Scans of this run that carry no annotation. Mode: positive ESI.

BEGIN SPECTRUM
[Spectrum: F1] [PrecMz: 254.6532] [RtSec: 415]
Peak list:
(81.069, 13)
(95.085, 10)
(107.082, 10)
(109.102, 22)
(135.057, 8)
(147.119, 12)
(163.067, 8)
(171.086, 11)
(173.091, 10)
(175.151, 9)
(177.085, 22)
(197.116, 9)
(216.123, 21)
(225.135, 68)
(234.141, 100)
(243.148, 16)
(246.157, 8)
(252.134, 8)
END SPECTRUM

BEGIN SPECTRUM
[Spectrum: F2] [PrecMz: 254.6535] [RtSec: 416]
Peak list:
(81.069, 20)
(107.088, 17)
(108.088, 8)
(121.041, 11)
(136.051, 9)
(137.059, 8)
(144.072, 12)
(170.081, 10)
(171.185, 8)
(177.093, 7)
(197.103, 9)
(207.121, 13)
(216.124, 18)
(225.134, 100)
(233.126, 10)
(234.144, 89)
(243.141, 14)
(246.150, 10)
END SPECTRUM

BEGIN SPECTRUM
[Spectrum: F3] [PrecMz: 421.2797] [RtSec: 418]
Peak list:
(130.048, 35)
(191.107, 17)
(197.031, 15)
(203.178, 43)
(211.153, 22)
(257.224, 16)
(307.198, 21)
(332.191, 16)
(357.279, 24)
(358.278, 22)
(379.257, 17)
(401.279, 19)
(401.317, 16)
(401.346, 24)
(403.249, 23)
(411.198, 19)
(419.240, 100)
(419.326, 19)
END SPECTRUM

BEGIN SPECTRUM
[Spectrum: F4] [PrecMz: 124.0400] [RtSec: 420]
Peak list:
(78.033, 3)
(124.039, 100)
END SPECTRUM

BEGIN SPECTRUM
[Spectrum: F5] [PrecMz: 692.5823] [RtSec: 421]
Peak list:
(121.098, 1)
(168.109, 2)
(252.272, 8)
(254.288, 1)
(264.268, 3)
(265.255, 2)
(282.281, 100)
(283.286, 22)
(284.285, 2)
(298.265, 1)
(300.209, 2)
(300.291, 85)
(301.296, 12)
(302.304, 2)
(347.188, 1)
(357.282, 4)
(689.358, 1)
(690.394, 1)
END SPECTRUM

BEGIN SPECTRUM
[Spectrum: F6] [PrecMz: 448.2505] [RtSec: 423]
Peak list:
(107.085, 17)
(123.063, 16)
(131.084, 16)
(161.139, 21)
(189.163, 16)
(198.024, 14)
(227.113, 15)
(270.221, 14)
(311.254, 26)
(315.249, 15)
(343.218, 15)
(382.256, 14)
(415.316, 19)
(428.331, 16)
(429.275, 15)
(429.315, 19)
(446.397, 17)
(448.249, 100)
END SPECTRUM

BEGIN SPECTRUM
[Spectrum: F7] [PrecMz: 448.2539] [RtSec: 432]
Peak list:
(81.069, 17)
(93.072, 16)
(95.084, 16)
(107.086, 13)
(119.089, 14)
(151.019, 19)
(173.125, 12)
(216.195, 22)
(226.110, 12)
(229.126, 12)
(248.131, 15)
(343.197, 14)
(403.273, 20)
(430.247, 25)
(431.269, 15)
(446.242, 19)
(446.352, 21)
(448.254, 100)
END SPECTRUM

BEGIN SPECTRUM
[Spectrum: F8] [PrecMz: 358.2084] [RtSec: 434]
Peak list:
(95.084, 28)
(121.106, 12)
(123.118, 13)
(131.090, 13)
(135.088, 12)
(137.062, 69)
(163.150, 16)
(177.121, 12)
(214.069, 14)
(215.187, 24)
(275.208, 14)
(336.136, 14)
(339.270, 20)
(339.307, 12)
(340.289, 20)
(356.183, 14)
(356.275, 27)
(358.209, 100)
END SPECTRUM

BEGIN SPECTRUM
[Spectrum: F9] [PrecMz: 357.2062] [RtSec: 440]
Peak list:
(129.080, 10)
(133.096, 14)
(157.055, 13)
(157.101, 11)
(171.063, 14)
(177.054, 13)
(181.129, 12)
(189.116, 12)
(202.982, 10)
(265.255, 15)
(321.254, 10)
(323.226, 13)
(338.239, 16)
(340.310, 13)
(347.251, 13)
(348.174, 13)
(355.289, 13)
(357.209, 100)
END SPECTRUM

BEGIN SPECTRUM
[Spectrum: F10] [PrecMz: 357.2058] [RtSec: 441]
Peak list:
(97.100, 16)
(151.021, 16)
(158.997, 10)
(167.105, 9)
(186.137, 10)
(201.048, 13)
(201.128, 10)
(229.193, 11)
(247.173, 10)
(282.191, 11)
(293.132, 12)
(322.282, 11)
(331.105, 10)
(339.261, 16)
(339.289, 11)
(341.690, 10)
(355.250, 13)
(357.202, 100)
END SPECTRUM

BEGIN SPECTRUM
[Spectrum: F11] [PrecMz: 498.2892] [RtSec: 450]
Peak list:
(81.069, 14)
(104.104, 7)
(106.053, 18)
(107.086, 8)
(119.086, 11)
(184.073, 100)
(221.159, 7)
(223.078, 18)
(223.168, 10)
(295.175, 8)
(302.149, 9)
(313.277, 31)
(393.231, 11)
(430.687, 9)
(456.333, 12)
(480.272, 15)
(496.344, 49)
(496.406, 11)
END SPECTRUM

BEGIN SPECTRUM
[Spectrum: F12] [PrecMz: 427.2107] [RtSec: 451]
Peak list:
(123.055, 5)
(144.103, 6)
(147.082, 7)
(147.116, 5)
(151.114, 7)
(198.090, 5)
(209.140, 7)
(217.162, 5)
(235.129, 7)
(251.188, 5)
(375.278, 6)
(394.318, 5)
(412.300, 8)
(424.281, 6)
(425.284, 8)
(425.312, 7)
(425.374, 11)
(427.210, 100)
END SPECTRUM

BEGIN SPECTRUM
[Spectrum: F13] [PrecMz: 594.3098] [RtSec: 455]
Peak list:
(81.062, 9)
(114.954, 8)
(151.079, 8)
(163.150, 10)
(197.084, 100)
(198.091, 17)
(201.161, 8)
(208.064, 13)
(217.130, 21)
(218.128, 10)
(237.118, 13)
(255.151, 8)
(469.294, 7)
(574.343, 10)
(591.298, 8)
(591.381, 11)
(592.391, 79)
(594.308, 46)
END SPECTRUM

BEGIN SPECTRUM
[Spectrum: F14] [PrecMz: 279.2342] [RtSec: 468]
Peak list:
(91.053, 11)
(95.086, 25)
(121.094, 12)
(123.118, 24)
(155.008, 11)
(172.956, 15)
(187.006, 11)
(192.082, 12)
(193.149, 11)
(198.963, 10)
(205.198, 10)
(219.197, 13)
(228.923, 13)
(242.128, 10)
(269.124, 14)
(269.154, 14)
(275.110, 11)
(279.236, 100)
END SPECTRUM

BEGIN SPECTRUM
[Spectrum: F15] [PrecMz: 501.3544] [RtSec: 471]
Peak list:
(96.096, 4)
(159.125, 4)
(195.140, 4)
(221.152, 3)
(229.135, 4)
(281.147, 3)
(308.151, 3)
(327.303, 3)
(342.118, 3)
(349.304, 3)
(359.248, 3)
(443.252, 3)
(445.263, 5)
(481.358, 4)
(499.307, 11)
(499.348, 7)
(499.383, 15)
(501.354, 100)
END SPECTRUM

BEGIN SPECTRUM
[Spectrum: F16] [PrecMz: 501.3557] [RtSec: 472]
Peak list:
(104.107, 5)
(133.097, 3)
(140.070, 6)
(193.158, 3)
(195.145, 3)
(201.167, 3)
(203.104, 3)
(301.686, 3)
(363.288, 4)
(398.180, 5)
(445.339, 3)
(459.253, 6)
(485.327, 4)
(498.361, 8)
(499.269, 4)
(499.307, 9)
(499.364, 8)
(501.354, 100)
END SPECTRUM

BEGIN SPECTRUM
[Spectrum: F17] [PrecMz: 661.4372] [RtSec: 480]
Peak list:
(183.143, 2)
(184.152, 2)
(221.119, 2)
(229.157, 100)
(230.157, 9)
(307.210, 2)
(317.206, 2)
(336.734, 2)
(339.290, 4)
(363.165, 2)
(389.185, 3)
(390.193, 2)
(469.330, 2)
(582.261, 2)
(643.444, 2)
(659.399, 3)
(659.448, 2)
(661.439, 20)
END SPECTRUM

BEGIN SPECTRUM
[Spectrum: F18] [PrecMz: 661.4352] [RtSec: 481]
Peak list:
(95.085, 2)
(133.042, 3)
(135.117, 2)
(183.152, 6)
(229.048, 2)
(229.156, 100)
(230.159, 10)
(253.145, 2)
(258.086, 2)
(339.291, 5)
(367.263, 2)
(380.660, 2)
(389.188, 10)
(394.173, 2)
(397.324, 2)
(530.346, 3)
(640.450, 2)
(661.435, 35)
END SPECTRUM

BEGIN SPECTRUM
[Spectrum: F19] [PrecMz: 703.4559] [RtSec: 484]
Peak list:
(115.086, 2)
(125.002, 3)
(139.089, 2)
(157.101, 6)
(171.124, 3)
(172.137, 2)
(182.094, 2)
(184.075, 49)
(185.081, 3)
(189.090, 2)
(199.121, 21)
(233.096, 19)
(234.100, 3)
(384.211, 3)
(441.225, 2)
(505.358, 2)
(700.431, 2)
(703.459, 100)
END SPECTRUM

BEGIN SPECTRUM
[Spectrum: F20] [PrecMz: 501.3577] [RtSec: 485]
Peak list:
(90.060, 6)
(135.114, 6)
(149.066, 5)
(166.078, 5)
(169.094, 6)
(170.123, 7)
(187.106, 6)
(207.215, 5)
(275.206, 5)
(279.133, 5)
(373.136, 5)
(485.306, 5)
(487.332, 8)
(498.311, 8)
(499.276, 14)
(499.327, 13)
(499.372, 20)
(501.358, 100)
END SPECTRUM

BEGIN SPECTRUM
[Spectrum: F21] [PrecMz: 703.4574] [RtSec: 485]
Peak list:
(81.071, 1)
(112.086, 1)
(125.000, 2)
(139.088, 2)
(157.099, 3)
(171.125, 1)
(184.075, 27)
(199.120, 22)
(200.123, 2)
(209.139, 1)
(233.097, 9)
(234.092, 2)
(397.217, 1)
(413.262, 1)
(430.209, 1)
(431.212, 1)
(505.344, 1)
(703.457, 100)
END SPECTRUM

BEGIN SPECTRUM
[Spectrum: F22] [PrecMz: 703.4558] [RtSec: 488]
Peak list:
(139.095, 1)
(140.071, 1)
(157.097, 4)
(184.075, 38)
(185.079, 4)
(199.120, 18)
(200.120, 2)
(201.164, 1)
(233.095, 8)
(234.102, 1)
(264.270, 1)
(431.209, 2)
(505.357, 4)
(506.349, 2)
(701.365, 1)
(701.386, 1)
(701.492, 1)
(703.457, 100)
END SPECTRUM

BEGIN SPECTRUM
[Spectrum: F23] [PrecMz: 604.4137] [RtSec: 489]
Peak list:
(135.118, 20)
(156.049, 45)
(184.046, 26)
(229.154, 38)
(249.178, 11)
(315.138, 16)
(332.162, 11)
(359.299, 26)
(397.250, 19)
(415.252, 34)
(416.256, 13)
(433.262, 56)
(434.269, 12)
(557.412, 17)
(601.363, 11)
(601.399, 17)
(602.423, 16)
(604.413, 100)
END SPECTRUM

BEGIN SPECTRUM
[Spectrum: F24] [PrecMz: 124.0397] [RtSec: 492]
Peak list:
(123.055, 12)
(123.091, 8)
(124.040, 100)
(124.088, 21)
END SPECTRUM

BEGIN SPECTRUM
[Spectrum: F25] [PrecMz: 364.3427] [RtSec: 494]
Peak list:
(79.054, 4)
(126.021, 3)
(131.089, 3)
(135.084, 4)
(149.107, 51)
(150.113, 16)
(151.121, 8)
(155.119, 4)
(155.885, 3)
(294.119, 3)
(305.246, 3)
(327.231, 4)
(345.247, 3)
(345.329, 100)
(346.328, 36)
(347.339, 10)
(362.298, 3)
(364.341, 47)
END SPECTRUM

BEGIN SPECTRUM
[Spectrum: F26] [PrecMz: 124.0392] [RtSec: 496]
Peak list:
(80.047, 4)
(106.027, 4)
(124.041, 100)
END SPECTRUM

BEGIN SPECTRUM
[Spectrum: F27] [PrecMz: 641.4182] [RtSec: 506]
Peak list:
(136.076, 16)
(145.059, 16)
(146.027, 13)
(187.110, 15)
(187.152, 16)
(203.046, 16)
(205.084, 16)
(385.346, 14)
(459.333, 18)
(544.853, 15)
(589.161, 14)
(623.402, 100)
(624.413, 38)
(625.419, 20)
(626.431, 14)
(638.391, 14)
(639.406, 57)
(639.456, 17)
END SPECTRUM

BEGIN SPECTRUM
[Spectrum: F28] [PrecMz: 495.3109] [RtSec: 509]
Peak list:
(109.103, 19)
(155.012, 74)
(164.041, 27)
(173.021, 71)
(203.109, 19)
(229.048, 83)
(239.166, 25)
(285.692, 18)
(327.288, 21)
(329.253, 22)
(351.190, 22)
(457.362, 19)
(475.380, 43)
(477.326, 18)
(493.313, 29)
(493.346, 27)
(493.377, 28)
(495.314, 100)
END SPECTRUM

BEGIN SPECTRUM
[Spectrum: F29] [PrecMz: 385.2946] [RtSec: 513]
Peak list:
(107.084, 4)
(133.100, 3)
(135.115, 3)
(148.063, 3)
(149.132, 3)
(189.165, 3)
(203.178, 4)
(215.187, 5)
(218.201, 3)
(283.236, 3)
(338.343, 5)
(339.219, 5)
(340.228, 3)
(357.236, 6)
(363.246, 3)
(366.333, 3)
(367.341, 4)
(385.292, 100)
END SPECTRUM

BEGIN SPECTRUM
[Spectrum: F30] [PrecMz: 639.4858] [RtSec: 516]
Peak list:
(222.189, 5)
(283.280, 4)
(313.277, 4)
(321.209, 25)
(322.217, 7)
(339.221, 84)
(340.223, 15)
(343.227, 4)
(355.215, 6)
(357.231, 100)
(358.237, 16)
(359.237, 5)
(375.243, 40)
(376.246, 14)
(603.375, 4)
(637.364, 5)
(637.483, 5)
(639.483, 67)
END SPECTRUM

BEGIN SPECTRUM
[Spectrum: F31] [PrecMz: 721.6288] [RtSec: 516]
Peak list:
(97.098, 6)
(123.116, 8)
(177.165, 12)
(183.152, 7)
(189.163, 6)
(203.177, 8)
(265.255, 26)
(283.265, 87)
(284.267, 17)
(299.262, 7)
(300.262, 6)
(301.272, 7)
(331.112, 6)
(367.337, 14)
(385.348, 100)
(386.350, 26)
(403.355, 10)
(719.434, 9)
END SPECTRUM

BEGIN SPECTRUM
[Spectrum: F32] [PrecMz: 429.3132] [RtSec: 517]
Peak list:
(79.052, 9)
(97.103, 6)
(132.105, 11)
(134.028, 35)
(137.060, 44)
(138.062, 10)
(165.162, 5)
(166.053, 22)
(192.067, 7)
(235.171, 6)
(339.220, 10)
(340.236, 12)
(366.305, 22)
(376.247, 9)
(382.340, 6)
(427.281, 7)
(427.782, 7)
(429.319, 100)
END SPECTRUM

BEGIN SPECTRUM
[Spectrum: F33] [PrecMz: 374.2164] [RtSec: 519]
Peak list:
(103.051, 2)
(106.065, 100)
(128.083, 4)
(130.069, 2)
(149.110, 12)
(163.125, 2)
(164.058, 2)
(211.150, 2)
(262.102, 3)
(263.239, 2)
(326.343, 3)
(337.171, 2)
(358.880, 2)
(359.343, 39)
(360.353, 3)
(371.765, 4)
(372.297, 5)
(374.218, 9)
END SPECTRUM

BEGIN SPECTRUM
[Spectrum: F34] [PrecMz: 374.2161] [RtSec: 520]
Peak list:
(86.095, 6)
(106.065, 100)
(107.069, 11)
(137.114, 4)
(149.110, 19)
(150.117, 7)
(152.122, 4)
(159.119, 7)
(164.056, 4)
(177.059, 4)
(178.152, 4)
(181.095, 4)
(198.103, 4)
(203.099, 3)
(317.255, 5)
(356.281, 4)
(359.345, 61)
(374.211, 8)
END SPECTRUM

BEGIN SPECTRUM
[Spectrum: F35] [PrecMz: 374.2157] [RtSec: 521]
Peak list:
(106.064, 100)
(107.074, 5)
(109.102, 3)
(134.086, 4)
(149.108, 17)
(161.058, 4)
(163.112, 4)
(202.110, 3)
(203.108, 5)
(242.136, 4)
(253.261, 4)
(278.226, 4)
(312.239, 3)
(315.134, 4)
(317.143, 5)
(338.708, 4)
(359.339, 36)
(374.215, 18)
END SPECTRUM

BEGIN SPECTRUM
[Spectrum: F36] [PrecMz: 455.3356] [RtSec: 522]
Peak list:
(81.069, 4)
(105.071, 4)
(115.037, 5)
(122.023, 4)
(183.196, 4)
(187.129, 5)
(197.125, 4)
(199.124, 4)
(215.183, 5)
(234.090, 4)
(260.109, 5)
(299.270, 5)
(305.146, 4)
(317.214, 4)
(383.299, 6)
(453.297, 10)
(453.359, 15)
(455.331, 100)
END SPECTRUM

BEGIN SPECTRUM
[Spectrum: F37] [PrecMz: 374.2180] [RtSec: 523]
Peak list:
(88.045, 4)
(106.065, 100)
(107.070, 7)
(126.027, 6)
(140.140, 4)
(149.109, 16)
(150.114, 10)
(191.144, 4)
(194.083, 5)
(276.049, 4)
(292.276, 6)
(302.191, 4)
(321.212, 4)
(357.275, 4)
(359.092, 5)
(359.347, 47)
(372.336, 6)
(374.216, 6)
END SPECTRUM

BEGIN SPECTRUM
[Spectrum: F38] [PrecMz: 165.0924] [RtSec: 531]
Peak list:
(107.084, 8)
(120.082, 17)
(121.082, 7)
(125.070, 10)
(125.991, 5)
(132.057, 9)
(137.098, 11)
(141.968, 7)
(143.994, 5)
(147.121, 7)
(162.012, 8)
(165.091, 100)
END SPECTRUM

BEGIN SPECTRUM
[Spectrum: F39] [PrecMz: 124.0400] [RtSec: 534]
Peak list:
(113.956, 2)
(124.040, 100)
END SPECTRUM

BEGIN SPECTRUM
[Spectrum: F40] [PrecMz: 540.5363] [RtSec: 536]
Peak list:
(106.063, 6)
(123.116, 5)
(141.090, 4)
(171.000, 4)
(184.071, 9)
(282.185, 4)
(282.282, 20)
(284.300, 11)
(300.292, 42)
(301.299, 8)
(302.294, 6)
(369.362, 7)
(421.318, 4)
(537.410, 8)
(538.312, 7)
(538.383, 13)
(538.420, 7)
(540.538, 100)
END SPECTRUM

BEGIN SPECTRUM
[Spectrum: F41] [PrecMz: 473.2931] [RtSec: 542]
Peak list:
(93.070, 15)
(126.020, 14)
(149.099, 13)
(159.115, 16)
(183.066, 100)
(184.070, 13)
(191.072, 12)
(197.140, 13)
(209.157, 10)
(231.130, 10)
(233.167, 12)
(261.184, 12)
(287.205, 13)
(291.234, 21)
(437.336, 14)
(455.277, 20)
(459.343, 11)
(471.339, 21)
END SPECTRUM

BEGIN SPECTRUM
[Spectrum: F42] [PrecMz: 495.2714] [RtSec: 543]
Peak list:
(163.146, 3)
(175.148, 3)
(260.144, 3)
(320.328, 4)
(341.317, 3)
(353.248, 3)
(365.245, 3)
(456.358, 3)
(457.355, 5)
(459.400, 3)
(475.383, 8)
(477.396, 5)
(478.365, 3)
(481.356, 3)
(492.278, 3)
(492.318, 4)
(493.393, 3)
(495.272, 100)
END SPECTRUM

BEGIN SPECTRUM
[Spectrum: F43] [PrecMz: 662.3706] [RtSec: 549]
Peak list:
(126.025, 10)
(177.165, 5)
(197.083, 100)
(198.082, 13)
(208.071, 5)
(209.082, 5)
(231.106, 5)
(237.115, 8)
(250.119, 5)
(263.130, 12)
(276.132, 7)
(399.251, 6)
(452.287, 10)
(466.294, 5)
(478.302, 5)
(644.366, 6)
(660.426, 8)
(662.372, 75)
END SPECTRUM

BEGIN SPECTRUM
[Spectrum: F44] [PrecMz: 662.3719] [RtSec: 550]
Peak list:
(109.102, 6)
(123.116, 4)
(126.024, 4)
(154.064, 5)
(197.083, 100)
(198.084, 13)
(211.097, 4)
(237.112, 16)
(263.129, 7)
(264.133, 5)
(316.158, 4)
(337.275, 4)
(452.290, 5)
(466.298, 6)
(537.364, 5)
(644.356, 4)
(660.438, 9)
(662.369, 54)
END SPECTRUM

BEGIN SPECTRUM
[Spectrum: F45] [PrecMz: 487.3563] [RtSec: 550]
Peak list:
(95.087, 5)
(193.161, 3)
(197.099, 3)
(213.169, 3)
(232.070, 3)
(234.086, 5)
(245.156, 3)
(245.201, 3)
(258.137, 3)
(313.273, 3)
(352.773, 3)
(359.254, 3)
(374.272, 3)
(484.346, 5)
(484.421, 3)
(485.284, 23)
(485.327, 27)
(487.360, 100)
END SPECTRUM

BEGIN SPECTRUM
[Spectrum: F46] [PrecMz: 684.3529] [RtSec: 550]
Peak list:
(124.121, 17)
(148.001, 12)
(154.099, 12)
(359.310, 11)
(454.271, 11)
(463.211, 12)
(463.246, 17)
(558.457, 15)
(559.342, 85)
(559.838, 11)
(560.339, 42)
(586.339, 12)
(607.419, 14)
(681.449, 17)
(682.334, 12)
(682.408, 12)
(682.499, 11)
(684.351, 100)
END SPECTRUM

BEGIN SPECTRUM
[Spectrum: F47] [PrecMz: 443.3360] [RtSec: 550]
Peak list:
(147.119, 4)
(165.094, 4)
(175.154, 5)
(178.084, 3)
(181.169, 3)
(182.050, 6)
(191.177, 3)
(238.160, 4)
(263.200, 3)
(305.182, 3)
(315.237, 4)
(334.933, 3)
(364.329, 3)
(381.312, 4)
(405.339, 4)
(441.288, 4)
(441.378, 3)
(443.333, 100)
END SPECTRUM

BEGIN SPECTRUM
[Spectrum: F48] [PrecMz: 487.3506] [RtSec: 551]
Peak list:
(93.068, 12)
(107.088, 10)
(146.083, 8)
(163.071, 14)
(176.133, 10)
(197.132, 10)
(251.197, 10)
(364.977, 9)
(426.289, 8)
(454.825, 12)
(467.374, 13)
(469.315, 9)
(471.346, 9)
(484.319, 16)
(484.411, 9)
(485.244, 16)
(485.287, 37)
(485.322, 100)
END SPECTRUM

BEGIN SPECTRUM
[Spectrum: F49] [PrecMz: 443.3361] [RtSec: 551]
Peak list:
(102.973, 3)
(139.081, 2)
(156.110, 3)
(165.089, 4)
(182.053, 3)
(189.184, 3)
(219.100, 3)
(239.149, 3)
(242.165, 3)
(279.147, 3)
(289.144, 3)
(387.328, 4)
(388.320, 3)
(405.281, 3)
(424.283, 3)
(425.373, 4)
(441.300, 4)
(443.337, 100)
END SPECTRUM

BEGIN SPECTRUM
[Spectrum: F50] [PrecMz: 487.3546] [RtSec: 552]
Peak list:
(137.135, 6)
(165.071, 5)
(201.164, 7)
(212.210, 5)
(221.029, 4)
(224.176, 4)
(231.186, 4)
(259.129, 4)
(261.162, 4)
(284.139, 4)
(367.278, 5)
(375.253, 5)
(469.338, 11)
(473.359, 5)
(484.323, 4)
(484.358, 6)
(485.327, 52)
(487.348, 100)
END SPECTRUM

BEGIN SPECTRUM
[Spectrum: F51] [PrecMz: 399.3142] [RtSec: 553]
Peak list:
(126.058, 5)
(143.108, 5)
(149.131, 4)
(173.112, 4)
(181.108, 4)
(184.073, 7)
(189.091, 4)
(203.190, 5)
(257.232, 4)
(286.135, 4)
(311.302, 11)
(314.873, 4)
(317.259, 4)
(347.225, 4)
(383.321, 5)
(397.269, 5)
(397.305, 9)
(399.312, 100)
END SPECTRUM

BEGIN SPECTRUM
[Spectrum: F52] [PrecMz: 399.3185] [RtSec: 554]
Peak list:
(109.104, 46)
(119.084, 45)
(147.118, 70)
(161.132, 100)
(162.028, 49)
(175.155, 50)
(217.197, 55)
(232.146, 41)
(273.061, 50)
(321.212, 43)
(340.233, 53)
(351.237, 42)
(357.692, 45)
(360.768, 41)
(381.294, 57)
(387.230, 43)
(397.189, 99)
(397.326, 82)
END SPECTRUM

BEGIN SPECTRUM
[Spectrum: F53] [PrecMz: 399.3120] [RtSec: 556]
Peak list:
(86.096, 9)
(97.067, 10)
(119.082, 9)
(163.153, 16)
(215.197, 8)
(219.198, 7)
(263.208, 9)
(265.195, 8)
(331.240, 9)
(341.183, 9)
(344.275, 9)
(352.351, 11)
(357.219, 7)
(365.657, 8)
(382.148, 7)
(385.880, 9)
(397.268, 12)
(399.307, 100)
END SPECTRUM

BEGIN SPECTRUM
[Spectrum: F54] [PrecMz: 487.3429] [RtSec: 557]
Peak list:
(109.101, 6)
(146.011, 6)
(197.085, 6)
(234.089, 11)
(319.280, 7)
(355.234, 5)
(371.263, 8)
(380.279, 5)
(421.259, 7)
(453.364, 5)
(468.394, 6)
(469.291, 6)
(471.330, 5)
(484.360, 8)
(484.422, 5)
(485.294, 33)
(485.325, 44)
(487.350, 100)
END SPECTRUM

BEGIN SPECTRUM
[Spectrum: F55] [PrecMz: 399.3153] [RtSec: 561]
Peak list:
(93.055, 9)
(129.098, 8)
(135.077, 10)
(161.137, 8)
(242.203, 8)
(245.151, 11)
(282.287, 13)
(311.294, 9)
(337.367, 9)
(349.282, 9)
(352.359, 19)
(353.263, 12)
(353.363, 10)
(355.292, 9)
(381.313, 12)
(389.259, 14)
(397.271, 20)
(399.313, 100)
END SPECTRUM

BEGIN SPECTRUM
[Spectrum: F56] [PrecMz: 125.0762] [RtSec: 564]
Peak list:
(84.959, 36)
(125.073, 100)
END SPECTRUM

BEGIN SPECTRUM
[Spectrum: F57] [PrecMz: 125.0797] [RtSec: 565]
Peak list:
(80.047, 25)
(84.960, 40)
(106.028, 19)
(115.965, 17)
(125.083, 100)
END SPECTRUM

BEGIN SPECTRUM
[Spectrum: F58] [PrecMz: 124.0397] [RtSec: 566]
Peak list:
(78.029, 6)
(124.039, 100)
END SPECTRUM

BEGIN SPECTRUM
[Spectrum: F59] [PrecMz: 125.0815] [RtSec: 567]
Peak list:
(84.079, 12)
(84.953, 7)
(99.044, 17)
(108.047, 15)
(115.029, 19)
(116.971, 10)
(125.084, 100)
END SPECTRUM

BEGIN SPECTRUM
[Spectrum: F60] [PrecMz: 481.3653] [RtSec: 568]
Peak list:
(75.040, 5)
(143.070, 5)
(149.124, 6)
(183.153, 5)
(207.035, 6)
(225.047, 8)
(232.147, 6)
(237.977, 5)
(258.167, 8)
(260.134, 5)
(260.167, 6)
(298.084, 5)
(299.063, 7)
(319.255, 5)
(334.300, 5)
(374.284, 5)
(479.364, 8)
(481.364, 100)
END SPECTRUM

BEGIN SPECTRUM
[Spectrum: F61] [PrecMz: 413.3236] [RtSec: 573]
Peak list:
(104.052, 3)
(124.112, 2)
(127.111, 2)
(133.029, 3)
(150.058, 10)
(202.111, 2)
(312.237, 2)
(317.241, 2)
(320.270, 3)
(363.322, 2)
(366.387, 3)
(371.270, 5)
(397.293, 2)
(397.361, 2)
(399.007, 2)
(411.289, 10)
(411.333, 3)
(413.324, 100)
END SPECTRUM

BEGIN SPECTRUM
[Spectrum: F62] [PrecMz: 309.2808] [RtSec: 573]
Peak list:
(81.070, 16)
(85.063, 10)
(97.101, 8)
(109.102, 10)
(125.073, 11)
(179.171, 17)
(219.119, 11)
(225.121, 8)
(249.158, 15)
(266.170, 8)
(269.244, 11)
(274.102, 11)
(291.119, 9)
(292.277, 11)
(294.250, 8)
(297.186, 12)
(307.268, 20)
(309.283, 100)
END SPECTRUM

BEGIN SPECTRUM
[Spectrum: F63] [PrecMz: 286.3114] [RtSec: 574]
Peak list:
(85.101, 9)
(117.046, 6)
(119.020, 8)
(148.975, 9)
(173.087, 9)
(184.078, 13)
(214.095, 8)
(224.146, 5)
(231.090, 9)
(231.149, 16)
(241.144, 14)
(242.732, 8)
(251.159, 9)
(261.158, 13)
(268.308, 14)
(274.177, 14)
(275.260, 5)
(286.313, 100)
END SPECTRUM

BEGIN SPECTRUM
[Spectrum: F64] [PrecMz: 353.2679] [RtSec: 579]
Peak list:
(79.053, 2)
(86.098, 4)
(95.088, 2)
(109.101, 2)
(123.117, 4)
(130.079, 2)
(133.100, 2)
(139.112, 3)
(147.122, 2)
(168.146, 2)
(184.078, 5)
(243.212, 3)
(263.240, 2)
(319.155, 2)
(330.142, 3)
(332.218, 6)
(351.221, 4)
(353.268, 100)
END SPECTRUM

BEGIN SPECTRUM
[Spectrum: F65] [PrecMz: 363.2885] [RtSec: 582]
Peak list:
(122.029, 11)
(141.073, 8)
(158.123, 8)
(161.119, 9)
(163.128, 12)
(175.152, 8)
(184.076, 8)
(191.064, 14)
(195.220, 9)
(199.071, 7)
(306.761, 7)
(328.218, 17)
(334.193, 11)
(361.268, 7)
(361.318, 9)
(361.359, 31)
(361.720, 15)
(363.288, 100)
END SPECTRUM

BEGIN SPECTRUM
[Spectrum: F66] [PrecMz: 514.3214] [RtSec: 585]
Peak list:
(121.100, 9)
(163.076, 8)
(197.081, 10)
(217.079, 6)
(249.285, 6)
(278.217, 5)
(333.321, 7)
(457.253, 10)
(463.833, 6)
(497.388, 5)
(498.295, 8)
(503.354, 5)
(511.294, 85)
(511.339, 26)
(512.302, 22)
(512.343, 9)
(512.427, 8)
(514.325, 100)
END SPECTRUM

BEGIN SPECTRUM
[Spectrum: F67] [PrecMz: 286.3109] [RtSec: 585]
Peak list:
(82.073, 10)
(106.083, 7)
(117.120, 9)
(145.104, 8)
(155.019, 7)
(175.082, 4)
(179.025, 8)
(225.038, 5)
(244.231, 15)
(267.216, 6)
(284.253, 6)
(286.314, 100)
END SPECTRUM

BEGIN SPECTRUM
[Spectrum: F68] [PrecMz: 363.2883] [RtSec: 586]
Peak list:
(109.099, 6)
(132.080, 6)
(145.942, 6)
(155.010, 7)
(159.008, 6)
(164.001, 5)
(174.993, 13)
(185.007, 8)
(186.985, 5)
(206.022, 5)
(225.045, 5)
(268.121, 9)
(319.308, 7)
(324.204, 7)
(361.170, 5)
(361.274, 100)
(361.362, 29)
(363.289, 83)
END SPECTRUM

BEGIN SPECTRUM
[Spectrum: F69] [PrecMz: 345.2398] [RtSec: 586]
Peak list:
(75.041, 20)
(99.082, 12)
(105.071, 9)
(136.106, 10)
(157.085, 14)
(177.165, 9)
(179.022, 9)
(184.074, 11)
(187.110, 10)
(217.159, 10)
(221.136, 12)
(229.080, 12)
(287.236, 14)
(305.257, 19)
(309.268, 11)
(327.176, 11)
(343.196, 44)
(345.238, 100)
END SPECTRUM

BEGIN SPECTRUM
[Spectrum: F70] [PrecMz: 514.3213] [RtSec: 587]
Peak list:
(193.124, 4)
(218.090, 12)
(227.185, 4)
(234.090, 4)
(235.096, 6)
(262.152, 6)
(302.229, 4)
(326.224, 7)
(326.881, 4)
(352.275, 4)
(457.254, 5)
(495.347, 6)
(499.369, 6)
(511.295, 43)
(512.295, 13)
(512.331, 10)
(512.370, 6)
(514.321, 100)
END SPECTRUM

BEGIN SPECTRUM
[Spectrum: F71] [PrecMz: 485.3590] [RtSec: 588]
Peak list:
(97.068, 2)
(109.099, 2)
(147.083, 2)
(151.079, 2)
(175.149, 2)
(191.109, 2)
(197.081, 8)
(263.133, 3)
(282.174, 2)
(321.278, 14)
(322.289, 2)
(425.314, 2)
(467.347, 2)
(469.318, 2)
(482.373, 5)
(483.307, 10)
(483.377, 12)
(485.359, 100)
END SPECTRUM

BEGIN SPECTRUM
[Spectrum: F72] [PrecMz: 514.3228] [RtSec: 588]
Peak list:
(142.024, 3)
(162.018, 3)
(163.076, 6)
(221.083, 3)
(234.087, 10)
(235.095, 7)
(262.153, 5)
(302.218, 3)
(318.217, 3)
(335.227, 5)
(457.261, 6)
(462.279, 3)
(499.027, 3)
(499.372, 9)
(511.298, 23)
(512.297, 7)
(512.347, 9)
(514.323, 100)
END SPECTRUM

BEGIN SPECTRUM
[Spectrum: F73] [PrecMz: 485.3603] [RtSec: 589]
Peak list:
(109.099, 2)
(169.087, 2)
(197.084, 14)
(203.132, 2)
(213.157, 2)
(219.102, 2)
(231.101, 4)
(248.023, 2)
(260.113, 2)
(263.141, 2)
(321.279, 13)
(322.278, 3)
(420.664, 2)
(467.374, 2)
(469.293, 3)
(482.365, 6)
(483.381, 27)
(485.360, 100)
END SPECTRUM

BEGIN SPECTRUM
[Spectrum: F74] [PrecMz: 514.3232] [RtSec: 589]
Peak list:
(99.078, 3)
(135.116, 3)
(142.026, 6)
(151.073, 3)
(175.071, 9)
(178.133, 3)
(234.089, 40)
(235.091, 15)
(236.091, 3)
(262.158, 9)
(457.256, 9)
(497.343, 6)
(499.389, 3)
(511.296, 17)
(511.332, 16)
(512.315, 4)
(512.352, 10)
(514.324, 100)
END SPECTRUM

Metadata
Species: Mus musculus
MS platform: maXis
Antibiotics: none
Time: 11 months
Health: NASH, obese, no b or t cells
Genotype: Rag1 knockout
Treatment: high-fat diet
Extract: ethanol-water (9:1)
Method: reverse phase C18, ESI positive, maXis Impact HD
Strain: C57Bl/6
Material: feces
Dataset: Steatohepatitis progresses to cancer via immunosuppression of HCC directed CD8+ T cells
